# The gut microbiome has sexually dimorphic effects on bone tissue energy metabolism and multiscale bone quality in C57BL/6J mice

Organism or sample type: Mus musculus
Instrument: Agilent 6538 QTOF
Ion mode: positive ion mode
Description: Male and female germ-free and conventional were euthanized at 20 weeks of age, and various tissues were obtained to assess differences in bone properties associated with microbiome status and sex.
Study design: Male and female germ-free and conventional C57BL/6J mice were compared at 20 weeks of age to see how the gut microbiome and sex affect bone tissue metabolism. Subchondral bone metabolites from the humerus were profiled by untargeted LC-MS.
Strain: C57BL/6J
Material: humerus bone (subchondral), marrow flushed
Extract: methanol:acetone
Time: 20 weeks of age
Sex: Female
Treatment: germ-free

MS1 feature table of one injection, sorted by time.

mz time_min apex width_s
643.288 3.05 4.4e3 10
320.090 3.07 5.3e3 10
217.097 3.12 4.5e3 18
295.033 3.21 5.0e3 12
104.467 3.21 4.5e3 20
589.812 3.23 5.5e3 11
104.492 3.23 3.8e3 14
104.958 3.25 4.7e3 11
192.116 3.28 5.5e3 26
175.150 3.28 5.0e3 20
573.840 3.28 4.5e3 5
200.945 3.32 4.6e3 10
609.244 3.34 6.0e3 10
232.896 3.34 5.6e3 18
106.062 3.39 4.9e3 60
112.891 3.43 5.2e3 12
611.323 3.46 4.6e3 7
120.078 3.46 4.6e3 5
362.924 3.48 3.8e3 18
104.364 3.50 6.2e3 11
104.460 3.50 4.1e3 12
104.495 3.50 3.7e3 15
352.897 3.53 5.1e3 26
104.417 3.53 5.0e3 16
802.797 3.53 4.3e3 11
430.908 3.55 4.7e3 29
734.812 3.55 4.7e3 11
192.116 3.57 4.8e3 18
514.872 3.57 4.4e3 11
104.477 3.57 3.7e3 15
640.821 3.59 5.0e3 14
556.856 3.59 4.9e3 20
488.867 3.59 4.2e3 18
776.790 3.59 3.6e3 10
640.812 3.62 5.8e3 27
692.827 3.62 4.0e3 10
656.792 3.62 3.4e3 10
598.833 3.64 4.4e3 16
103.998 3.64 3.8e3 20
365.100 3.66 5.8e3 8
394.869 3.66 5.7e3 20
190.908 3.66 4.7e3 15
734.802 3.66 4.6e3 5
511.209 3.68 5.3e3 10
436.856 3.68 5.1e3 15
708.800 3.68 3.9e3 16
495.231 3.71 4.6e3 10
368.864 3.71 3.9e3 18
250.862 3.80 6.2e3 18
207.175 3.82 4.6e3 8
116.887 3.82 4.5e3 12
120.078 3.84 4.1e3 14
610.352 3.87 5.7e3 22
104.556 3.87 3.9e3 11
697.292 3.89 5.0e3 8
266.835 3.89 4.9e3 15
104.588 3.89 3.6e3 22
452.824 3.91 4.3e3 16
208.147 3.93 4.9e3 19
267.073 3.93 4.4e3 14
176.141 3.96 5.7e3 52
134.028 3.96 5.1e3 27
104.467 3.96 5.1e3 14
617.357 3.96 3.9e3 10
130.155 3.96 3.6e3 19
394.869 3.98 4.2e3 8
133.076 4.00 3.6e3 8
478.830 4.00 3.3e3 8
135.102 4.12 5.0e3 27
400.939 4.12 4.9e3 8
151.126 4.12 4.5e3 53
104.520 4.12 4.4e3 10
353.877 4.12 4.3e3 8
269.917 4.14 4.6e3 8
104.958 4.16 4.2e3 19
190.908 4.18 5.1e3 22
104.531 4.18 4.4e3 15
141.134 4.21 5.0e3 48
323.033 4.23 5.4e3 7
364.170 4.30 5.7e3 5
408.193 4.30 4.9e3 5
178.020 4.32 5.3e3 7
120.143 4.32 3.9e3 7
137.073 4.34 5.8e3 8
377.227 4.34 5.3e3 12
203.929 4.34 4.7e3 11
659.889 4.39 3.9e3 7
539.262 4.41 4.5e3 11
382.181 4.43 4.6e3 7
668.367 4.43 3.9e3 7
442.295 4.43 3.7e3 8
339.003 4.48 4.7e3 11
323.033 4.50 5.8e3 7
146.056 4.50 4.8e3 5
217.097 4.50 3.8e3 10
208.112 4.52 5.8e3 18
374.934 4.52 3.6e3 14
203.135 4.55 5.4e3 7
673.917 4.55 3.7e3 8
162.047 4.57 5.9e3 7
